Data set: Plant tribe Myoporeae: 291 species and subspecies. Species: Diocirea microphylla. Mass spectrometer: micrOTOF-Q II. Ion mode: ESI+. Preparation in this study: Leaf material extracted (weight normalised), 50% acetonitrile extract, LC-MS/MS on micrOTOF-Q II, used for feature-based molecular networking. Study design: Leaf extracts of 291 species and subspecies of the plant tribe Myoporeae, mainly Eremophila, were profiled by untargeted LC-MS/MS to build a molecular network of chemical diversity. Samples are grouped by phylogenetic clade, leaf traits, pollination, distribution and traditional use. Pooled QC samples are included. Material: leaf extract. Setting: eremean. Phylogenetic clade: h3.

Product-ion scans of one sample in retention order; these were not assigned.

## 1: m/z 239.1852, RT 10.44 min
(67.0547;356) (69.0690;110) (71.0511;103) (79.0538;155) (81.0690;730) (82.0688;73) (83.0842;103) (91.0554;139) (93.0701;353) (95.0860;999) (96.0920;62) (105.0703;355) (107.0876;651) (109.0660;69) (109.1038;505) (111.0783;77) (117.0652;79) (119.0851;556) (121.1013;398) (123.0804;74) (123.1156;165) (127.0727;65) (133.1010;115) (137.1025;126) (145.1032;79) (147.1154;416) (148.1173;121) (149.1355;64) (151.1118;148) (160.1177;68) (161.1302;168) (163.1541;252) (165.1246;97) (175.1466;64) (183.1194;74) (203.1801;299)

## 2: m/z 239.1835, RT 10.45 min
(67.0549;414) (69.0697;108) (71.0472;81) (79.0556;93) (81.0713;434) (83.0825;45) (85.0646;70) (91.0539;84) (93.0720;271) (94.0776;64) (95.0853;999) (99.0820;101) (105.0681;402) (107.0868;435) (108.0878;50) (109.1012;471) (110.1042;65) (119.0851;359) (121.1037;333) (123.0894;60) (123.1219;92) (133.1018;277) (135.1173;201) (137.0948;138) (137.1257;53) (138.1047;49) (147.1172;417) (149.1274;64) (151.1147;136) (161.1328;66) (163.1435;94) (164.1480;56) (165.1265;113) (169.1089;72) (175.1436;77) (203.1761;142)

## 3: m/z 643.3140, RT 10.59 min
(85.0288;80) (95.0847;42) (97.0269;40) (123.1224;35) (127.0365;38) (135.1193;30) (145.0475;219) (149.1356;34) (159.1180;55) (161.1304;32) (163.0592;251) (164.0649;33) (165.0388;32) (173.1374;45) (189.0810;33) (225.1729;30) (227.1766;61) (243.1025;33) (245.2208;33) (255.2059;56) (265.1853;34) (271.2020;36) (283.2030;111) (289.0890;30) (289.2169;206) (290.2196;76) (301.2147;999) (302.2187;264) (319.2220;242) (320.2212;48)

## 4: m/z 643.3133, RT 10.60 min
(85.0266;117) (145.0507;177) (163.0606;184) (173.1393;43) (227.1837;97) (283.2048;52) (289.2165;244) (290.2250;35) (301.2152;999) (302.2165;164) (319.2245;202)

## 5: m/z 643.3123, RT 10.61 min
(85.0289;139) (91.0552;37) (107.0824;58) (127.0378;101) (137.1258;40) (145.0495;229) (145.1038;36) (147.1194;44) (159.1080;39) (163.0587;214) (173.1348;31) (189.1593;53) (203.1461;33) (227.1794;138) (255.2158;85) (265.1929;32) (273.2270;34) (283.2127;85) (289.2158;231) (290.2171;82) (301.2169;999) (302.2172;208) (303.2170;34) (319.2279;247) (319.2737;115) (320.2273;71) (325.1075;49)

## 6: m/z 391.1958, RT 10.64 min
(95.0848;273) (97.1009;210) (119.0874;156) (131.0864;407) (135.0805;202) (145.0999;351) (147.0782;313) (147.1166;153) (157.1001;323) (161.0965;461) (173.1294;133) (175.1160;269) (177.0844;125) (183.1143;163) (185.1328;207) (187.1106;163) (189.0922;384) (201.1234;150) (203.1051;185) (211.1453;143) (213.1302;146) (215.1039;189) (215.1776;124) (225.1278;173) (225.1626;149) (229.1267;175) (239.1777;247) (243.1314;131) (243.1763;134) (255.1449;133) (257.1866;381) (267.1736;606) (285.1857;999) (286.1909;267) (303.1980;180) (313.1775;389)

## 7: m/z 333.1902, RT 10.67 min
(67.0556;262) (81.0692;397) (91.0527;203) (93.0703;217) (95.0492;304) (95.0860;999) (105.0706;647) (107.0839;336) (109.1009;266) (119.0861;279) (121.1003;173) (131.0868;473) (133.1010;745) (135.1138;175) (143.0877;292) (145.1019;734) (147.1185;370) (157.0989;295) (159.1162;738) (161.0970;260) (171.1183;283) (173.1302;201) (175.1097;187) (175.1418;248) (185.1357;304) (187.1514;301) (191.1060;210) (195.1147;208) (199.1466;204) (209.1311;194) (213.1641;475) (241.1984;423) (251.1760;231) (269.1898;310) (287.1952;342) (297.1816;232)

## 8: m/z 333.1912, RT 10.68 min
(67.0530;251) (81.0690;480) (93.0708;306) (95.0495;385) (95.0854;999) (105.0703;563) (107.0859;275) (109.1004;328) (119.0870;381) (121.0666;209) (121.1013;160) (123.0810;241) (131.0859;417) (133.1023;631) (143.0869;189) (145.0990;591) (147.1161;382) (157.1009;289) (159.1162;553) (161.1262;164) (171.1165;217) (173.1309;355) (175.1154;173) (175.1455;170) (185.1324;251) (187.1483;253) (189.1340;156) (197.1292;197) (199.1497;184) (213.1643;581) (241.1929;283) (251.1772;200) (269.1888;299) (287.1984;418) (297.1866;216) (315.1932;182)

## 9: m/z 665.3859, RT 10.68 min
(125.0966;35) (145.0999;31) (159.1170;35) (213.1602;35) (241.1965;35) (259.1761;36) (269.1905;101) (287.2027;244) (288.2016;52) (289.2127;36) (297.1840;171) (315.1954;999) (316.2010;214) (317.1956;36) (333.2057;505) (334.2124;116)

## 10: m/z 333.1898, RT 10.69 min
(67.0539;229) (81.0703;287) (93.0715;311) (95.0507;473) (95.0868;999) (105.0698;619) (107.0850;332) (109.0988;396) (119.0862;408) (121.0996;238) (123.0817;210) (131.0855;421) (133.1010;536) (135.0804;199) (135.1173;190) (143.0869;303) (145.1002;701) (147.1197;383) (149.1340;205) (157.1037;322) (159.1178;647) (161.0983;257) (171.1152;298) (173.1365;322) (175.1452;205) (185.1298;297) (187.1485;358) (197.1340;196) (211.1506;220) (213.1635;558) (241.1935;336) (251.1774;197) (259.1648;195) (269.1898;328) (287.1995;376) (315.1921;279)

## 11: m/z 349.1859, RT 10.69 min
(95.0508;265) (95.0850;249) (105.0703;327) (107.0856;380) (111.0799;196) (119.0882;171) (121.0634;370) (121.0993;182) (131.0860;410) (133.1004;510) (135.0798;264) (145.1007;999) (147.0822;322) (147.1188;217) (149.0970;185) (159.1157;576) (161.0958;895) (161.1280;422) (173.0945;222) (173.1327;429) (175.1181;232) (183.1170;167) (185.1333;202) (187.1086;228) (187.1429;180) (189.1266;405) (197.1287;177) (203.1400;180) (213.1283;214) (215.1779;217) (229.1904;353) (239.1742;307) (243.1736;301) (257.1906;539) (267.1719;267) (285.1851;658)

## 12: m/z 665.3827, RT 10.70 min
(159.1148;36) (213.1655;38) (259.1731;31) (259.1974;44) (269.1930;104) (270.1833;33) (287.2016;190) (288.2060;68) (297.1846;116) (298.1925;34) (315.1960;999) (316.1955;214) (317.1943;38) (333.2078;421) (334.2071;132)

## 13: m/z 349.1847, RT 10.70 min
(81.0692;316) (95.0499;210) (95.0850;394) (107.0836;196) (109.0637;194) (109.1043;169) (119.0859;358) (121.0635;332) (131.0862;256) (133.1009;371) (135.0818;321) (145.1016;908) (147.0837;380) (147.1166;402) (149.0944;201) (157.1019;192) (159.1176;434) (161.0963;999) (162.1002;198) (173.0955;205) (173.1320;287) (175.1093;189) (177.1243;167) (183.1158;223) (185.1345;290) (187.1463;183) (189.1265;641) (215.1452;207) (225.1262;200) (229.2009;174) (239.1786;388) (241.1525;169) (243.1723;265) (257.1882;521) (267.1715;416) (285.1869;539)

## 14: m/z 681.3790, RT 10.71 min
(161.0944;46) (173.1269;36) (241.1963;39) (251.1714;36) (257.1903;131) (259.2072;35) (267.1767;36) (269.1906;66) (285.1802;198) (286.1936;44) (287.1978;112) (295.1657;31) (297.1807;82) (303.1981;61) (304.1933;35) (313.1773;163) (314.1736;37) (315.1944;510) (316.1995;143) (329.1755;38) (331.1891;938) (332.1964;172) (333.2062;288) (333.2590;97) (334.2094;69) (349.2032;999) (350.2000;240) (351.2051;40)

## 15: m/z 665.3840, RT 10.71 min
(109.1004;32) (141.0886;32) (213.1600;35) (251.1763;42) (259.1681;64) (269.1865;101) (287.2010;257) (288.2038;68) (297.1845;146) (298.1859;43) (315.1948;999) (316.2012;249) (317.1956;33) (333.2048;533) (334.2084;103) (335.2048;35)

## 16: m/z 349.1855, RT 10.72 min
(81.0698;139) (93.0704;134) (95.0856;376) (105.0717;120) (107.0853;193) (119.0845;201) (121.0642;347) (131.0859;238) (133.1021;173) (135.0830;239) (139.0762;143) (145.1017;376) (147.0808;354) (147.1107;273) (157.1028;152) (159.1155;228) (161.0948;999) (162.1011;118) (171.1146;282) (173.0943;125) (173.1299;182) (175.1107;217) (185.1320;216) (187.1146;168) (187.1454;125) (189.1292;404) (197.1310;142) (199.1453;124) (203.1362;155) (215.1395;143) (229.1949;171) (239.1887;242) (243.1764;160) (257.1890;374) (267.1753;283) (285.1856;328)

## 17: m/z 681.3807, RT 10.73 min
(93.0685;41) (145.1028;65) (189.1208;30) (225.1151;30) (239.1805;73) (251.1701;34) (253.2014;42) (257.1862;96) (267.1800;42) (267.2487;46) (269.2000;36) (285.1860;211) (286.1884;45) (287.1954;104) (288.2495;34) (295.1712;37) (297.1807;102) (303.2007;42) (305.2413;43) (309.1937;37) (311.1704;46) (313.1834;157) (314.1867;31) (315.1960;506) (316.2000;139) (331.1867;999) (332.1921;148) (333.2102;376) (334.2070;68) (347.1800;36) (349.2012;904) (350.2033;206) (352.2178;32) (383.3089;36) (563.6668;32) (662.4915;41)

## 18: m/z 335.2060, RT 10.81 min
(81.0711;533) (93.0696;534) (95.0493;347) (95.0847;999) (105.0698;483) (107.0874;508) (109.1012;278) (119.0866;554) (121.0646;554) (121.1005;381) (123.1162;268) (131.0868;603) (133.1017;368) (135.0804;842) (135.1161;387) (143.0872;249) (145.1011;576) (147.0812;318) (147.1144;435) (149.0944;253) (157.1018;333) (159.1198;479) (161.0970;385) (161.1311;425) (171.1220;261) (173.0972;342) (173.1298;384) (175.1133;613) (185.1367;220) (187.1479;346) (197.1295;339) (199.1467;390) (201.1246;279) (203.1410;419) (217.1568;225) (271.1996;415)

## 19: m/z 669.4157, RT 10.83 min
(189.1275;39) (201.1243;33) (203.1424;47) (243.1846;46) (253.1936;30) (271.2072;263) (272.2094;68) (281.1876;56) (299.1999;631) (300.2012;214) (317.2108;500) (318.2175;123) (335.2206;999) (336.2242;279)

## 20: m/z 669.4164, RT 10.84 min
(109.1023;35) (175.1105;46) (189.1277;87) (203.1467;60) (243.1716;34) (253.2281;30) (271.2067;311) (272.2118;56) (281.1855;70) (299.2017;781) (300.2055;153) (301.2155;37) (317.2112;522) (318.2103;74) (319.2222;39) (335.2237;999) (336.2254;259) (337.2245;35)

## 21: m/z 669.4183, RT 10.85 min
(109.1028;41) (173.0952;31) (189.1278;72) (203.1436;39) (243.1696;47) (271.2073;308) (272.2089;47) (281.1854;48) (299.1996;651) (300.2066;145) (317.2127;491) (318.2147;119) (335.2212;999) (336.2267;194)

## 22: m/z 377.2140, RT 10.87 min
(67.0558;73) (95.0859;154) (105.0725;65) (109.1025;70) (121.0683;54) (121.1017;58) (125.1015;51) (131.0856;172) (144.0889;81) (145.1000;999) (146.1037;91) (147.0808;64) (147.1153;64) (155.0859;59) (157.1034;112) (159.1146;387) (160.1181;57) (161.0938;83) (161.1391;48) (163.1461;47) (171.1176;145) (171.2023;49) (176.1271;50) (183.1133;71) (185.1291;78) (187.1064;47) (189.1288;92) (199.1441;69) (205.1602;69) (213.1961;62) (217.1289;71) (225.1650;93) (253.1969;46) (255.1791;57) (271.1982;46) (299.2012;79)

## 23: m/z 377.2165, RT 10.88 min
(81.0714;39) (95.0859;104) (105.0708;68) (107.0855;43) (109.0984;35) (119.0842;47) (131.0858;192) (133.1018;31) (143.0858;45) (145.1017;999) (146.1042;102) (155.0866;50) (157.1008;104) (159.1159;230) (160.1195;52) (171.1183;110) (173.1320;34) (183.1210;73) (187.1502;31) (189.1303;35) (197.1332;37) (199.1472;54) (225.1701;34) (253.1894;53) (281.1848;37) (299.2019;48)

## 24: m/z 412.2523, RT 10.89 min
(81.0687;47) (95.0885;73) (105.0662;42) (107.0846;38) (109.1016;58) (131.0877;100) (133.0987;51) (135.0842;38) (145.1020;999) (146.1057;206) (157.1055;41) (158.0992;41) (159.1185;258) (161.1352;51) (171.1170;162) (183.1120;33) (185.1305;44) (187.1492;165) (189.1262;76) (190.1945;33) (199.1426;55) (201.1281;45) (201.1631;47) (211.1392;48) (223.1558;53) (225.1617;63) (226.1684;54) (227.1479;34) (243.2032;35) (253.1961;57) (271.2055;88) (272.2000;81) (287.1913;41) (299.2002;195) (317.2069;99) (318.2072;34)

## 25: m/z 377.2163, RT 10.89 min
(67.0529;31) (81.0693;51) (95.0853;98) (97.1004;43) (105.0700;76) (109.1025;56) (119.0847;55) (121.0657;33) (131.0860;184) (133.1008;43) (143.0854;76) (145.1014;999) (146.1048;107) (155.0856;40) (157.1001;100) (159.1169;266) (160.1218;35) (169.1017;31) (171.1183;112) (172.1241;31) (173.1334;33) (183.1190;55) (187.1468;30) (189.1294;38) (197.1328;45) (199.1513;50) (211.1445;31) (225.1604;67) (253.1927;52) (299.1991;51)

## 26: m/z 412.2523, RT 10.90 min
(81.0679;59) (95.0864;125) (105.0696;48) (109.1048;46) (121.0643;47) (131.0863;91) (133.0981;43) (143.0845;46) (145.1020;999) (146.1024;135) (155.0867;35) (157.0977;117) (159.1172;191) (160.1178;60) (171.1170;180) (175.1137;52) (183.1193;66) (184.1226;36) (185.1329;50) (189.1294;70) (197.1342;46) (199.1549;34) (201.1259;45) (203.1437;45) (225.1615;70) (253.1943;127) (271.2022;48) (281.1898;75) (299.2004;185) (317.2042;159) (318.2114;31)

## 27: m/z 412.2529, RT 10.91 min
(95.0842;132) (105.0681;47) (107.0845;40) (109.1026;33) (113.0590;33) (131.0865;141) (133.1016;49) (143.0893;50) (145.1023;999) (146.1033;133) (155.0898;34) (157.0980;63) (159.1156;271) (160.1227;43) (171.1175;160) (175.1103;32) (183.1217;37) (185.1315;42) (199.1456;73) (201.1283;32) (225.1636;91) (253.1968;30) (281.1858;43) (299.2021;152) (300.2014;62) (317.2095;83)

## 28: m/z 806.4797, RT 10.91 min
(143.0867;31) (145.1021;260) (189.1236;78) (281.1940;41) (299.2009;248) (300.2017;69) (317.2118;828) (318.2159;177) (319.2193;37) (377.2323;999) (378.2339;262) (412.2701;329) (413.2703;79) (413.3359;31)

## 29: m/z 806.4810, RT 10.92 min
(145.0996;216) (146.1024;35) (189.1257;44) (281.1945;41) (299.1980;290) (300.2027;59) (317.2100;788) (318.2139;132) (377.2315;999) (378.2332;289) (379.2387;41) (394.2634;36) (412.2715;207) (413.2735;39) (414.2851;33)

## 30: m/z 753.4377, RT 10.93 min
(109.0997;33) (143.0844;74) (145.1013;772) (146.1070;85) (155.0925;33) (157.1069;51) (159.1163;113) (171.1145;58) (175.1100;43) (183.1201;35) (187.1427;34) (189.1270;184) (201.1265;55) (223.1598;35) (225.1620;93) (253.1914;160) (271.2080;70) (281.1905;169) (299.2003;659) (300.2073;140) (301.2095;43) (317.2108;999) (318.2127;164) (341.2287;32) (359.2202;31) (377.2333;138) (378.2173;34)
